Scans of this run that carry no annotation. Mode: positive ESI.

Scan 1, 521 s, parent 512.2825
• 170.097=999
• 187.124=591
• 158.096=366
• 254.136=351
• 156.077=314
• 253.131=200
• 235.117=145
• 246.104=123
• 494.129=105
• 466.217=102
• 412.100=96
• 409.223=95
• 225.127=94
• 394.190=94
• 136.066=73
• 239.067=73
• 224.113=71
• 494.256=70
• 494.159=70
• 468.250=68
• 143.075=66
• 144.086=57
• 111.073=50
• 236.118=48
• 144.073=38
• 397.219=31
• 326.202=28
• 258.122=25
• 238.080=24
• 208.073=23
• 166.082=20

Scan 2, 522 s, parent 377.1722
• 136.072=999
• 200.127=545
• 234.112=456
• 116.073=340
• 216.094=232
• 120.083=230
• 231.082=213
• 203.005=200
• 359.156=199
• 323.198=189
• 72.084=178
• 70.066=176
• 155.070=175
• 147.090=170
• 86.098=162
• 193.104=146
• 359.099=133
• 331.143=127
• 303.133=122
• 287.099=119
• 125.065=117
• 164.104=112
• 377.167=102
• 323.175=94
• 153.070=87
• 130.022=80
• 359.119=66
• 287.087=59
• 262.079=57
• 243.138=55
• 210.078=51
• 201.070=50
• 91.057=33

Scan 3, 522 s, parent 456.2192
• 282.106=999
• 196.074=509
• 229.149=354
• 254.116=207
• 237.078=200
• 70.064=195
• 185.106=177
• 264.093=169
• 130.054=163
• 168.077=135
• 296.172=134
• 286.185=132
• 281.217=131
• 143.117=124
• 86.095=120
• 131.051=119
• 438.188=109
• 187.112=107
• 170.095=102
• 153.067=96
• 130.046=89
• 166.085=67
• 158.092=65
• 438.257=54
• 80.052=23

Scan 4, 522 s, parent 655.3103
• 655.311=999
• 187.101=233
• 170.094=176
• 315.141=151
• 646.237=144
• 187.128=116
• 533.214=98
• 158.098=98
• 527.177=98
• 360.189=81
• 540.213=66
• 540.253=66
• 540.272=66
• 188.064=58
• 228.105=43
• 524.232=32
• 316.133=25
• 298.118=24

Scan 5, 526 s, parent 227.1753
• 181.080=999
• 154.064=553
• 127.059=430
• 182.075=401
• 198.091=299
• 149.912=208
• 128.065=192
• 113.968=181
• 163.115=163
• 55.056=157
• 129.064=145
• 181.102=114
• 77.039=112
• 167.059=110
• 153.066=105
• 86.101=59
• 169.075=55
• 67.058=52
• 70.066=36

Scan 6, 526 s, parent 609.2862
• 609.279=999
• 466.192=351
• 144.101=331
• 241.158=244
• 240.105=235
• 181.098=190
• 258.105=183
• 255.127=147
• 355.169=133
• 592.248=132
• 129.064=129
• 338.132=120
• 209.094=110
• 383.168=106
• 70.068=104
• 84.047=89
• 366.156=83
• 366.186=83
• 191.078=67
• 240.084=67
• 359.167=62
• 177.058=58
• 288.098=55
• 254.146=52
• 242.136=51
• 213.127=47
• 334.173=40
• 310.136=38
• 255.146=35
• 242.168=34
• 102.058=33
• 224.075=32
• 202.083=31
• 166.092=28
• 438.207=23
• 384.184=21

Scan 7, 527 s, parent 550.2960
• 249.098=999
• 550.289=893
• 362.180=699
• 221.104=615
• 475.266=232
• 176.080=210
• 447.268=179
• 334.189=106
• 204.074=97
• 110.071=73
• 227.172=57
• 514.208=36
• 166.054=32
• 166.065=25
• 302.204=23
• 86.098=21

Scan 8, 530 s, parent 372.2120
• 267.999=999
• 73.047=420
• 266.994=408
• 192.106=401
• 72.083=362
• 251.966=355
• 249.986=334
• 372.212=305
• 356.073=299
• 326.160=274
• 86.099=226
• 356.056=212
• 175.110=201
• 354.196=199
• 224.093=196
• 265.021=193
• 116.070=185
• 144.103=174
• 267.005=172
• 70.068=171
• 282.051=166
• 215.120=155
• 223.941=148
• 197.121=139
• 281.043=133
• 261.134=128
• 198.106=121
• 170.119=120
• 225.085=119
• 243.116=103
• 167.081=102
• 164.069=101
• 149.052=97
• 326.135=95
• 74.046=91
• 152.106=89

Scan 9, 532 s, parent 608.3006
• 241.152=999
• 144.102=294
• 608.299=150
• 368.152=145
• 590.254=84
• 240.101=81
• 240.091=61
• 70.069=59
• 257.128=56
• 369.188=42
• 181.102=38
• 351.199=35
• 84.044=32
• 278.111=32
• 591.241=31
• 590.302=31
• 212.107=28
• 351.142=27
• 145.028=23
• 101.073=22
• 255.120=20

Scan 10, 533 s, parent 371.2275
• 266.998=999
• 250.965=386
• 73.049=278
• 355.071=213
• 281.051=197
• 144.103=177
• 224.090=142
• 248.984=126
• 265.020=108
• 222.937=71
• 285.014=70
• 70.067=65
• 207.028=64
• 147.065=45
• 191.005=40
• 129.055=39
• 199.106=37
• 192.981=36
• 86.103=33
• 252.947=32
• 148.008=28
• 249.003=28
• 325.131=26
• 125.071=26
• 196.064=24
• 228.129=22
• 268.984=21
• 111.046=21
• 138.097=20
• 101.064=20

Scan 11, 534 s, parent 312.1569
• 312.154=999
• 192.103=444
• 244.090=173
• 253.123=128
• 209.094=116
• 207.098=116
• 164.104=103
• 70.069=101
• 236.130=93
• 222.091=90
• 160.065=76
• 145.066=73
• 294.122=69
• 250.092=64
• 240.106=62
• 152.074=62
• 225.072=60
• 216.107=59
• 169.078=59
• 271.122=58
• 166.065=52
• 294.169=52
• 164.068=52
• 140.027=48
• 138.125=47
• 176.068=47
• 239.082=47
• 234.027=46
• 225.115=45
• 196.073=42
• 193.026=42
• 100.076=40
• 146.095=36
• 142.046=36
• 124.074=34
• 268.087=33

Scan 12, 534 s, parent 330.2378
• 72.083=999
• 171.149=961
• 199.144=248
• 231.173=140
• 55.057=124
• 86.096=56
• 312.109=55
• 185.170=42
• 132.100=41
• 244.072=31
• 224.081=26
• 148.039=22

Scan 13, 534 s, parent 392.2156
• 229.152=999
• 70.067=508
• 149.025=502
• 233.129=431
• 136.075=359
• 120.081=265
• 150.031=239
• 249.117=166
• 295.166=113
• 167.037=102
• 295.145=90
• 261.117=85
• 150.023=80
• 183.079=80
• 231.114=80
• 226.078=79
• 204.103=75
• 348.159=73
• 195.111=73
• 195.118=73
• 293.156=67
• 98.060=65
• 91.053=63
• 211.145=57
• 110.064=55
• 182.097=53
• 152.103=49
• 126.058=44
• 261.102=42
• 249.166=41
• 205.051=38
• 192.052=36
• 186.085=36
• 132.108=30
• 102.054=27
• 180.100=26

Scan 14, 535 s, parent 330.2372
• 72.083=999
• 171.148=799
• 199.145=233
• 55.057=148
• 231.169=145
• 86.099=91
• 132.102=52
• 185.162=34
• 143.155=22
• 164.119=22
• 215.069=20

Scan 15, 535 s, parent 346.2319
• 187.144=999
• 86.098=180
• 196.095=125
• 215.134=124
• 142.125=95
• 74.061=78
• 287.109=77
• 101.072=75
• 214.110=71
• 195.088=68
• 143.120=59
• 213.098=48
• 84.045=45
• 69.072=43
• 241.094=41
• 187.088=40
• 186.090=36
• 300.134=34
• 283.102=33
• 56.052=33
• 169.132=30
• 185.042=27
• 110.067=26
• 58.067=22
• 153.064=22
• 57.039=22
• 274.108=22
• 163.074=21
• 245.188=20

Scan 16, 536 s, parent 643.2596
• 387.130=999
• 433.147=806
• 211.145=696
• 283.078=625
• 625.208=523
• 625.279=458
• 432.159=435
• 481.156=402
• 284.077=353
• 433.096=327
• 386.125=309
• 361.108=249
• 386.110=239
• 385.138=239
• 327.142=237
• 449.130=222
• 415.121=213
• 367.110=201
• 599.279=192
• 249.074=192
• 315.117=186
• 302.134=182
• 477.242=172
• 432.918=163
• 433.209=163
• 177.058=162
• 226.002=157
• 285.083=133
• 263.033=127
• 138.054=123
• 433.170=109
• 415.181=107
• 183.077=106
• 243.047=82
• 213.118=76
• 130.087=60

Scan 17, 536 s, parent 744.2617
• 488.122=999
• 534.113=455
• 444.136=417
• 534.138=372
• 698.241=201
• 401.077=173
• 744.253=165
• 460.119=163
• 461.148=145
• 429.106=140
• 534.087=136
• 534.225=117
• 444.120=91
• 442.111=89
• 280.005=87
• 470.089=85
• 612.182=83
• 551.148=79
• 506.162=76
• 534.181=71
• 387.251=66
• 372.018=65
• 366.140=65
• 534.209=60
• 533.114=60
• 313.088=60
• 506.094=57
• 279.055=56
• 487.162=56
• 223.968=50
• 376.179=49
• 488.090=48
• 144.099=47
• 324.072=46
• 323.103=45
• 726.216=45

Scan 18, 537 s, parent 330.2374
• 72.083=999
• 171.149=655
• 199.144=202
• 231.168=137
• 55.058=136
• 86.098=114
• 132.103=58
• 312.117=34
• 185.167=21

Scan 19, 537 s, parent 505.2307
• 295.096=999
• 249.091=382
• 505.224=188
• 313.109=124
• 84.962=89
• 267.097=83
• 487.185=38
• 295.152=28
• 277.092=23
• 459.203=22
• 277.066=21

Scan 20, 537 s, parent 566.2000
• 356.064=999
• 253.998=964
• 520.192=460
• 474.184=441
• 310.058=317
• 295.094=309
• 356.083=288
• 474.206=267
• 283.072=264
• 431.144=239
• 210.007=233
• 326.090=173
• 226.011=173
• 267.003=169
• 520.216=165
• 213.121=157
• 506.240=147
• 264.059=131
• 296.101=118
• 356.107=116
• 250.102=115
• 538.189=107
• 322.079=103
• 476.197=100
• 418.119=94
• 512.131=87
• 208.997=83
• 311.070=81
• 197.006=81
• 124.074=77
• 267.079=75
• 296.090=72
• 548.228=72
• 223.011=69
• 265.059=69
• 206.982=66

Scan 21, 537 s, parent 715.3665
• 295.096=999
• 505.230=859
• 249.089=119
• 313.102=95
• 523.254=30
• 459.228=28
• 459.211=24
• 267.105=21
• 294.149=21

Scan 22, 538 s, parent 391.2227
• 149.022=999
• 130.084=237
• 131.089=226
• 120.083=134
• 232.142=104
• 84.083=93
• 74.060=90
• 355.189=89
• 234.159=84
• 167.031=74
• 231.130=72
• 211.143=61
• 57.073=57
• 116.073=51
• 356.193=49
• 345.104=49
• 86.096=46
• 201.121=44
• 260.131=42
• 72.085=40
• 144.104=38
• 274.145=35
• 71.090=31
• 373.165=30
• 93.034=30
• 85.083=29
• 188.141=29
• 70.067=24
• 233.145=24
• 215.128=23
• 187.117=21
• 169.124=20

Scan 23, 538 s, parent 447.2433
• 298.175=999
• 299.116=803
• 197.092=730
• 411.216=709
• 270.143=571
• 298.126=534
• 298.146=534
• 233.149=474
• 252.134=407
• 280.129=403
• 429.220=402
• 74.059=386
• 130.086=335
• 157.097=331
• 281.111=300
• 272.158=269
• 215.099=251
• 203.097=244
• 86.098=231
• 213.115=215
• 170.043=213
• 167.081=211
• 155.083=203
• 84.047=199
• 56.053=180
• 272.137=179
• 114.058=174
• 254.107=173
• 185.098=148
• 334.194=142
• 144.100=131
• 429.254=129
• 187.145=128
• 253.121=111
• 314.153=110
• 226.110=105

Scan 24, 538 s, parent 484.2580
• 466.245=999
• 484.262=127
• 211.144=58
• 274.118=58
• 256.111=45
• 255.110=42
• 418.274=41
• 120.087=25
• 353.171=25
• 86.094=23
• 438.264=21
• 418.236=20

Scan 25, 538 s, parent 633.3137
• 423.179=999
• 351.120=987
• 213.121=622
• 423.136=501
• 615.229=453
• 140.988=374
• 393.175=282
• 423.208=250
• 273.119=218
• 377.176=217
• 183.094=192
• 394.189=181
• 211.142=177
• 405.124=163
• 249.095=160
• 377.087=158
• 377.157=158
• 375.160=157
• 331.105=148
• 423.090=125
• 214.131=119
• 377.132=118
• 295.098=105
• 214.117=104
• 269.155=100
• 261.064=98
• 244.125=95
• 233.130=93
• 70.067=68
• 130.090=46
• 393.201=40
• 292.127=35
• 271.049=33
• 264.073=33
• 213.041=30

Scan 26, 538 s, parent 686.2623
• 386.127=999
• 476.206=546
• 328.077=116
• 254.000=97
• 358.135=96
• 476.131=95
• 474.185=88
• 490.178=53
• 476.096=52
• 460.174=45
• 311.064=42
• 358.116=40
• 430.124=37
• 178.980=36
• 207.999=35
• 175.993=34
• 147.966=29
• 161.974=27
• 211.146=26
• 433.142=25
• 264.054=24
• 210.003=24
• 668.293=23

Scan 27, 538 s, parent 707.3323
• 497.196=999
• 707.333=831
• 459.226=780
• 287.066=672
• 497.219=389
• 249.093=373
• 305.071=207
• 574.222=204
• 267.103=108
• 495.189=105
• 250.099=105
• 543.261=88
• 515.187=86
• 496.208=84
• 491.111=84
• 285.071=80
• 421.178=78
• 391.165=75
• 349.090=71
• 335.152=69
• 497.147=63
• 461.251=61
• 305.058=50
• 267.092=46
• 477.234=41
• 286.079=32
• 666.136=24
• 515.221=22

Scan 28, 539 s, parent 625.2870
• 415.152=999
• 369.145=637
• 397.139=529
• 249.089=484
• 159.010=139
• 205.019=116
• 187.005=107
• 625.281=88
• 267.103=75
• 177.022=72
• 607.284=35
• 433.175=29
• 413.825=26
• 248.311=23

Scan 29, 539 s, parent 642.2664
• 432.133=999
• 386.124=905
• 283.072=894
• 284.076=862
• 385.125=738
• 431.129=342
• 624.287=297
• 431.104=238
• 414.119=190
• 404.132=188
• 266.070=159
• 476.208=139
• 263.039=138
• 209.007=110
• 265.060=69
• 624.328=64
• 265.027=55
• 237.132=52
• 414.156=52
• 174.991=45
• 195.022=41
• 246.078=40
• 211.143=37
• 475.189=37
• 469.197=37
• 205.093=36
• 396.132=34
• 383.126=33
• 272.118=28

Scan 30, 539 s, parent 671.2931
• 415.154=999
• 369.147=356
• 397.137=241
• 249.090=211
• 625.298=168
• 295.096=105
• 205.017=89
• 159.014=70
• 251.023=63
• 625.266=58
• 505.229=46
• 187.005=43
• 415.095=41
• 461.159=38
• 267.097=37
• 505.249=36
• 177.020=28
• 371.160=26
• 653.230=21

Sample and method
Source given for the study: vinegar
MS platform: Agilent 5977B,  TripleTOF5600
Run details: material: commercial vinegar
Project: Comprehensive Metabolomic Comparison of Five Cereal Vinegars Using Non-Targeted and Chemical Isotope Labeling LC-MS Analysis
